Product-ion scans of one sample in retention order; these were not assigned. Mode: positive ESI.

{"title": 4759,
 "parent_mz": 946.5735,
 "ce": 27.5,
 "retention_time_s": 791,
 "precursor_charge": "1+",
 "mz_values": [86.097,91.949,91.955,146.982,198.132,455.450,467.254,551.985,605.548,627.534,751.523,810.602],
 "intensity_values": [32,34,14,100,8,9,8,8,28,96,40,34]}

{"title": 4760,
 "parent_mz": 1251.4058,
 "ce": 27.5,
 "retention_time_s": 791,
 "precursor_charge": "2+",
 "mz_values": [422.956,472.698,605.553,606.560,627.535,628.540,653.551,654.556,751.528,752.534,777.540,810.601,811.605,836.617,837.625,1321.346,1434.934,1575.889],
 "intensity_values": [8,8,34,13,71,21,35,14,65,18,41,100,38,46,19,11,8,10]}

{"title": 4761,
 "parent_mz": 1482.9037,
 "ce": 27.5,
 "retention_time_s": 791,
 "mz_values": [111.967,126.055,138.055,144.066,186.076,204.087,262.253,290.086,612.604,701.723,1069.342],
 "intensity_values": [11,31,22,16,42,100,76,20,14,12,15]}

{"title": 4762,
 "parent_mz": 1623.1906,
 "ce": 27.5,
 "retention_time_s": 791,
 "mz_values": [146.982,184.074,198.088,257.626,413.228,545.645,627.537,628.537,650.589,651.601,653.556,680.510,733.377,751.524,752.536,775.544,810.602,836.617],
 "intensity_values": [100,21,16,12,13,17,48,25,32,19,32,14,18,33,28,21,27,23]}

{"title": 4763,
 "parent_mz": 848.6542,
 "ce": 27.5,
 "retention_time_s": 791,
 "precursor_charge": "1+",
 "mz_values": [86.097,91.949,91.955,146.982,184.074,665.554,789.548],
 "intensity_values": [12,11,7,25,100,17,3]}

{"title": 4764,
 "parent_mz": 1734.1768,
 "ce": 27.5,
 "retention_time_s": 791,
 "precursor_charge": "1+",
 "mz_values": [119.565,120.090,122.719,131.436,137.851,142.611,146.982,170.565,179.525,215.757,245.959,285.615,292.775,627.541,751.527,810.610,1079.166,1124.968],
 "intensity_values": [13,14,13,15,14,13,67,17,16,17,22,24,20,69,56,100,29,27]}

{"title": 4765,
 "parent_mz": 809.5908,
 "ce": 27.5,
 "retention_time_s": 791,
 "mz_values": [86.097,91.949,91.955,113.947,146.982,184.074,185.078,236.102,256.077,435.848,626.507,626.579,735.178,735.649,750.565],
 "intensity_values": [33,24,14,6,68,100,16,8,6,6,11,23,6,6,12]}

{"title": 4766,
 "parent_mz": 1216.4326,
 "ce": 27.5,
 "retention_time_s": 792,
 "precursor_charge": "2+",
 "mz_values": [198.089,370.417,415.376,605.553,624.575,627.532,628.544,650.587,651.545,653.551,668.828,687.000,748.564,751.531,774.583,810.603,811.610,833.654],
 "intensity_values": [20,20,20,46,29,96,30,88,22,40,28,22,45,68,50,100,22,22]}

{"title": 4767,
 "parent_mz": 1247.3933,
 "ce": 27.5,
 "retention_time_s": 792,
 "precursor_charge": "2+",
 "mz_values": [201.757,207.201,216.230,614.343,627.532,636.566,642.836,653.553,751.529,752.528,810.606,811.601,1118.473,1245.280,1284.703,1623.556],
 "intensity_values": [23,25,25,35,61,43,38,65,100,64,88,90,47,41,46,54]}

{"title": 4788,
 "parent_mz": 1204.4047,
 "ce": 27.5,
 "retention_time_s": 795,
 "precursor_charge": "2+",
 "mz_values": [185.572,198.271,206.715,228.194,372.184,462.115,605.548,606.558,627.534,628.538,751.527,752.531,778.553,810.600,811.609,1273.438,1643.326,1739.744],
 "intensity_values": [6,7,6,6,7,7,36,11,95,32,74,21,9,100,34,10,9,10]}

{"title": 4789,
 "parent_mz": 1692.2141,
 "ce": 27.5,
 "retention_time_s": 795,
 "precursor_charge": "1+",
 "mz_values": [146.982,310.086,564.823,605.560,627.534,628.541,653.554,654.552,751.525,752.533,777.537,778.555,810.600,811.606,836.623,1130.897,1142.268,1382.281],
 "intensity_values": [100,16,16,20,45,35,52,27,43,24,40,24,35,19,42,18,19,19]}

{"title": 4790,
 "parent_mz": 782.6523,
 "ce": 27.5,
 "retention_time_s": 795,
 "mz_values": [86.097,91.949,91.956,146.982,184.074,236.238,264.269,577.519,599.497],
 "intensity_values": [13,9,4,30,100,5,16,6,9]}

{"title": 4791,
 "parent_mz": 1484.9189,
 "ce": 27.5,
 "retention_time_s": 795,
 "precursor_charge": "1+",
 "mz_values": [126.056,138.055,144.066,146.982,186.077,204.087,255.873,273.705,310.101,337.742,626.306,632.631,1398.263],
 "intensity_values": [10,15,18,13,46,100,11,11,11,10,10,37,12]}

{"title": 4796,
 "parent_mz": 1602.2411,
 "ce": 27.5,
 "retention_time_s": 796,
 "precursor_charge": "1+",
 "mz_values": [184.074,788.615],
 "intensity_values": [100,4]}

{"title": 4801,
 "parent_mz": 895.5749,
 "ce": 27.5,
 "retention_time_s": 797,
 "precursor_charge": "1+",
 "mz_values": [86.097,91.952,146.982,210.985,266.712,579.714,605.550,627.533,654.549,751.523,810.593],
 "intensity_values": [33,39,100,8,9,8,19,43,27,31,24]}

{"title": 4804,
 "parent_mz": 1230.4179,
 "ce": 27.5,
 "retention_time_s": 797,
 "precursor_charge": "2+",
 "mz_values": [627.533,628.539,631.573,632.576,653.549,654.555,688.677,751.529,752.524,777.547,778.547,810.609,811.604,836.617,837.620,1638.401,1948.449,2121.038],
 "intensity_values": [42,12,25,12,100,32,9,39,10,68,25,33,16,71,26,9,10,10]}

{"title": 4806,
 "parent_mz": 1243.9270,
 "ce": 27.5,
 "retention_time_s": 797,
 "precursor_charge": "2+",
 "mz_values": [191.431,348.410,499.495,510.312,596.088,631.572,653.548,654.554,777.538,778.551,836.610,837.620,1057.115],
 "intensity_values": [12,11,15,15,15,33,100,49,79,25,84,31,16]}

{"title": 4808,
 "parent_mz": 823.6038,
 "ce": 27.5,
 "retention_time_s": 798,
 "mz_values": [86.097,184.074,185.077],
 "intensity_values": [4,100,10]}

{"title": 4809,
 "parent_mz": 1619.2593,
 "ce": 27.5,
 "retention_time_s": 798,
 "mz_values": [130.266,146.982,184.073,213.431,425.791,616.059,654.550,777.559,919.103,1149.924,1465.134],
 "intensity_values": [30,100,74,40,70,61,65,64,74,61,69]}

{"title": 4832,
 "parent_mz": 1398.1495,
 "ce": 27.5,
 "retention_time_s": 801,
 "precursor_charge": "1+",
 "mz_values": [146.982,467.259,605.553,627.534,751.528,810.603],
 "intensity_values": [100,4,36,88,43,46]}

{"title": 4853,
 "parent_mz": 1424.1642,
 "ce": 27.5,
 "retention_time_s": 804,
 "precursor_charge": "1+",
 "mz_values": [102.038,146.982,294.993,551.197,615.729,631.570,633.001,653.449,653.550,654.551,777.545,836.619,1261.569],
 "intensity_values": [3,73,4,4,4,27,4,6,100,7,38,35,4]}

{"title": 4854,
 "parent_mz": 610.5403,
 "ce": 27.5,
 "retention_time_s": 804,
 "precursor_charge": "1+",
 "mz_values": [73.981,91.951,203.841,247.960,253.218,299.258,346.331,368.316,396.183,521.901,610.542],
 "intensity_values": [1,4,1,1,1,2,2,2,1,1,100]}

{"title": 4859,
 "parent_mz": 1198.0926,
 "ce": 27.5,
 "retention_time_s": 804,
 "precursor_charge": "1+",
 "mz_values": [91.951,362.313,436.239,583.761,609.534,610.542,748.016],
 "intensity_values": [23,3,3,3,4,100,3]}

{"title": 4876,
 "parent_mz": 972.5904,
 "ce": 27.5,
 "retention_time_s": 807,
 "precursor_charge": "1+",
 "mz_values": [70.012,86.097,91.951,139.170,146.982,174.214,213.869,239.761,304.871,613.514,631.566,653.549,777.546,836.619],
 "intensity_values": [11,54,65,12,97,14,14,13,15,14,36,100,58,26]}

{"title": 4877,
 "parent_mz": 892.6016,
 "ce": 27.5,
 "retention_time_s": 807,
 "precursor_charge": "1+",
 "mz_values": [86.097,91.950,91.956,146.982,184.074,226.096,335.325,627.531,641.540,751.524],
 "intensity_values": [39,40,15,100,39,16,14,45,26,24]}

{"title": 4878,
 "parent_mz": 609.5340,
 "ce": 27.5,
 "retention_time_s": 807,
 "mz_values": [61.210,63.627,63.680,68.898,70.860,76.670,91.950,121.656,609.532],
 "intensity_values": [12,13,14,14,13,14,60,13,100]}

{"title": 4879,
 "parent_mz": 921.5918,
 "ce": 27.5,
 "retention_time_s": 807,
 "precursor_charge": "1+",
 "mz_values": [86.097,91.950,122.146,146.982,167.996,272.095,512.300,653.550,777.538,911.103],
 "intensity_values": [36,67,19,97,20,18,21,100,45,22]}

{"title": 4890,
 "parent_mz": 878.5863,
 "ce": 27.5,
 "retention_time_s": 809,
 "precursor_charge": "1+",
 "mz_values": [86.097,91.949,91.955,146.982,184.075,605.552,627.534,751.527,810.604],
 "intensity_values": [31,6,4,100,4,25,64,26,23]}

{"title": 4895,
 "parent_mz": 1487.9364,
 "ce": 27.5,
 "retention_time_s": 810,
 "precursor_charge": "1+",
 "mz_values": [116.903,118.104,119.994,126.055,146.982,186.077,204.088,207.127,264.269,500.046,522.547,1100.710,1323.511],
 "intensity_values": [17,17,18,25,24,21,100,18,45,22,20,25,26]}

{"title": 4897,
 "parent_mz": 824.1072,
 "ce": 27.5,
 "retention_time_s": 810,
 "mz_values": [86.097,91.950,146.982,184.074,185.077],
 "intensity_values": [8,5,6,100,6]}

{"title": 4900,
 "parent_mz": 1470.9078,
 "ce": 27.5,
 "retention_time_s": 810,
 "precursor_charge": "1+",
 "mz_values": [126.055,146.982,154.150,186.076,204.087,241.295,264.269,362.127,618.622,665.651],
 "intensity_values": [20,18,11,39,100,11,61,14,16,15]}

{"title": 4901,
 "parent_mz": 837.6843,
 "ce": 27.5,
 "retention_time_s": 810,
 "mz_values": [81.070,86.097,87.100,95.086,146.982,147.986,184.074,632.572,653.549,654.554,778.544],
 "intensity_values": [3,30,3,4,100,4,25,16,7,43,9]}

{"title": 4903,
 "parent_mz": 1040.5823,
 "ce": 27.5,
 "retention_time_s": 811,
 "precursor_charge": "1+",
 "mz_values": [85.027,86.096,91.950,146.983,148.819,522.887,564.794,579.001,653.551,717.172,777.536,836.603],
 "intensity_values": [13,16,48,72,14,18,18,16,100,17,46,55]}

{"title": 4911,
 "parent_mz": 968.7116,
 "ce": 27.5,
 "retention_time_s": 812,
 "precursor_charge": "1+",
 "mz_values": [91.948,91.953,219.175,354.060,361.275,390.279,627.336,718.667,832.555,845.977,961.167],
 "intensity_values": [77,100,79,51,98,50,38,42,41,46,49]}

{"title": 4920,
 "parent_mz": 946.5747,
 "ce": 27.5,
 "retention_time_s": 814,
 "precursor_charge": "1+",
 "mz_values": [84.903,86.097,91.953,127.922,143.832,146.982,319.218,320.276,349.858,605.552,627.534,661.665,737.737,751.527,810.598],
 "intensity_values": [9,14,47,9,9,100,11,10,11,19,72,13,12,24,39]}

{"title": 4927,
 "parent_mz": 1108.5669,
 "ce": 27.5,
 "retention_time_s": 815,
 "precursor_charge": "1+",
 "mz_values": [86.097,91.948,91.952,146.982,334.714,653.556,777.536,836.607],
 "intensity_values": [30,21,85,52,22,100,70,80]}

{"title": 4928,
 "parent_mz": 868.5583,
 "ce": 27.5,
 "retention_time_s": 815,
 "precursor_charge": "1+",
 "mz_values": [86.097,91.951,146.982,184.074,185.076,375.038,627.530,720.869,747.915,751.528],
 "intensity_values": [34,72,100,75,18,21,32,26,20,33]}

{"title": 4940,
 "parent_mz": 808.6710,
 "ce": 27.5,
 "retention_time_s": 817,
 "mz_values": [86.097,91.949,91.955,146.982,170.015,181.183,184.074,262.254,263.172,264.270,393.071,524.060,603.531,625.518,749.550],
 "intensity_values": [52,13,9,89,5,4,100,19,4,10,5,5,12,36,7]}

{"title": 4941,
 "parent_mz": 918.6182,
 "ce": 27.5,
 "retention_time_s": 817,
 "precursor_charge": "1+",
 "mz_values": [86.097,91.949,146.983,168.941,171.205,184.074,214.817,333.275,631.568,653.549,777.537,822.106,836.612],
 "intensity_values": [25,21,100,15,12,19,14,18,18,63,30,15,22]}

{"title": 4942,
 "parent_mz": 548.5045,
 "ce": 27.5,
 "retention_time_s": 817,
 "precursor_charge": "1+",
 "mz_values": [62.090,91.952,195.173,212.051,363.399,510.717],
 "intensity_values": [21,100,31,29,28,32]}

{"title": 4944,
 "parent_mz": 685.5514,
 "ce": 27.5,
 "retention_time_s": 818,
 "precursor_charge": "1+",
 "mz_values": [54.133,58.471,58.605,58.632,66.669,71.222,91.952,94.548,99.437,112.362,214.382,257.898,289.368],
 "intensity_values": [19,18,20,19,17,18,100,20,18,21,24,24,24]}

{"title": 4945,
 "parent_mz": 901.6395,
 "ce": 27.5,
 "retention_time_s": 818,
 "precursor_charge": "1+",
 "mz_values": [86.097,91.949,256.852,368.235,612.605,650.587,664.369,667.087,725.849,774.577],
 "intensity_values": [34,50,14,17,14,100,16,15,15,41]}

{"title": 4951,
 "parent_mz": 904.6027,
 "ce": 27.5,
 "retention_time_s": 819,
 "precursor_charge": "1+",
 "mz_values": [86.097,91.953,146.982,631.568,653.550,777.544,836.618],
 "intensity_values": [39,5,100,26,87,40,30]}

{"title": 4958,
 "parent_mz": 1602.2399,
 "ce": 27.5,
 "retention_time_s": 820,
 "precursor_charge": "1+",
 "mz_values": [146.982,184.074,203.846,277.812,554.178,593.953],
 "intensity_values": [10,100,9,11,10,11]}

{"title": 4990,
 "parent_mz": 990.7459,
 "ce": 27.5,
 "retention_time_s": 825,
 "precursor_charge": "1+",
 "mz_values": [91.952,146.982,261.873,316.280,331.288,481.272,648.630,835.850],
 "intensity_values": [100,20,19,19,21,21,39,20]}

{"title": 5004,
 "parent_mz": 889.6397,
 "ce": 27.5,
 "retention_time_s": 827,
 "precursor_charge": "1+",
 "mz_values": [70.953,86.097,91.952,146.983,191.185,259.859,279.896,297.131,469.562,495.078,638.586,706.603,715.097,715.354,762.582,802.148,821.643,881.204],
 "intensity_values": [5,26,21,28,5,5,5,5,5,5,100,5,5,5,60,5,14,6]}

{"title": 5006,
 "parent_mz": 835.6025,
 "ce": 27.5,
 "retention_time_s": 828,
 "mz_values": [86.097,91.954,146.982,184.074,245.245,290.889,445.917,464.783,652.529,652.607,776.577],
 "intensity_values": [45,24,100,100,9,12,10,11,34,30,16]}

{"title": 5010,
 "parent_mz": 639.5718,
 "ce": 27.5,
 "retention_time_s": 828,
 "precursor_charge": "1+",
 "mz_values": [57.034,57.070,60.045,71.086,85.101,91.950,91.954,281.038,466.059],
 "intensity_values": [65,81,38,55,44,100,47,41,48]}

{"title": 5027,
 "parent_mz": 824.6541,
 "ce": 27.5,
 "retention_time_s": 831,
 "mz_values": [86.097,91.954,146.982,184.074,619.565,641.543,765.548],
 "intensity_values": [21,6,54,100,9,17,6]}

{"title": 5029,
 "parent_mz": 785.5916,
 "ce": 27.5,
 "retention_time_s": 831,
 "mz_values": [86.097,184.074],
 "intensity_values": [5,100]}

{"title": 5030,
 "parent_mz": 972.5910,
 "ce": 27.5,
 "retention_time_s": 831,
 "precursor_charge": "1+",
 "mz_values": [86.097,90.957,91.950,133.823,146.982,160.946,203.031,325.148,653.547,777.545,783.586,836.609],
 "intensity_values": [37,19,82,22,93,26,31,25,100,51,25,27]}

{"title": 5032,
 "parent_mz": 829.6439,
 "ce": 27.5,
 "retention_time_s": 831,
 "mz_values": [74.957,86.097,86.988,91.948,91.954,173.076,184.074,185.078,335.093,493.208],
 "intensity_values": [3,6,3,5,10,3,100,18,4,4]}

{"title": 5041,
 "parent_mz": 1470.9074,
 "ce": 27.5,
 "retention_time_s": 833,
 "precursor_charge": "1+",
 "mz_values": [126.055,138.055,144.066,168.066,186.077,204.087,252.270,264.269,282.281,290.088,366.139,600.613,618.620,780.667],
 "intensity_values": [27,21,25,11,55,100,7,79,10,13,4,7,13,3]}

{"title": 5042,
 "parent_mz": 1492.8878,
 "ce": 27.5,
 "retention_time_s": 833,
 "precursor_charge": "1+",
 "mz_values": [982.720,1185.800,1448.893],
 "intensity_values": [10,100,4]}

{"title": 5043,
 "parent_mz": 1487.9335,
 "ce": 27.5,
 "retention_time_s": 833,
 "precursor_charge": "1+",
 "mz_values": [126.055,138.055,144.066,168.066,186.077,204.087,252.270,264.269,282.279,290.088,366.139,600.609,618.620,780.665],
 "intensity_values": [21,14,15,6,45,100,5,63,7,14,4,5,15,4]}

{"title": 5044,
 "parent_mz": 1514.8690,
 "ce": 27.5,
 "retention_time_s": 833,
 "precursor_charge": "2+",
 "mz_values": [233.178,352.061,397.848,587.747,751.241,1169.973,1185.795,1216.734,1293.803,1496.874,1514.873,2616.778],
 "intensity_values": [5,12,7,7,8,9,100,8,13,24,50,10]}

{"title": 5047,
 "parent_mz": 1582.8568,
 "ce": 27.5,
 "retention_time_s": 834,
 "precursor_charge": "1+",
 "mz_values": [122.867,131.902,141.303,141.386,143.973,146.982,154.098,283.489,397.277,802.648,1033.042,1052.700,1185.786,1296.460,1464.773],
 "intensity_values": [10,9,10,11,12,13,11,18,16,20,23,19,100,21,26]}

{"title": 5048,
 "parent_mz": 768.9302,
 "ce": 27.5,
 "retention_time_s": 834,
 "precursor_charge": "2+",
 "mz_values": [131.756,132.988,169.627,184.074,352.063,396.085,407.240,519.261,768.923,982.707,1185.801,1186.786,1416.032,1514.860],
 "intensity_values": [6,8,5,50,79,5,6,6,9,13,100,10,7,9]}

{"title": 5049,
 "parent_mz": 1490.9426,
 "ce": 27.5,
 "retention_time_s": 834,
 "mz_values": [126.055,139.057,144.066,186.077,187.080,204.088,205.091,252.274,264.269,284.092,449.016,549.458,619.621,631.574],
 "intensity_values": [26,14,22,44,22,100,31,14,39,14,15,14,15,15]}

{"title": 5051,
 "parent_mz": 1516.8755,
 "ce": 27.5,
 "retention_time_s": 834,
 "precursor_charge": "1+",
 "mz_values": [106.615,162.511,166.347,205.514,212.172,224.204,259.453,301.938,362.898,432.056,545.765,1185.800,1186.790,1187.783],
 "intensity_values": [21,30,22,25,25,25,24,25,28,26,26,33,71,100]}

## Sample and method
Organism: Mus musculus
MS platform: Thermo Q Exactive Orbitrap
Medium: linoleic acid-enriched diet
Material: blood plasma
Treatment: vehicle
Sample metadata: sample source: Plasma
Study: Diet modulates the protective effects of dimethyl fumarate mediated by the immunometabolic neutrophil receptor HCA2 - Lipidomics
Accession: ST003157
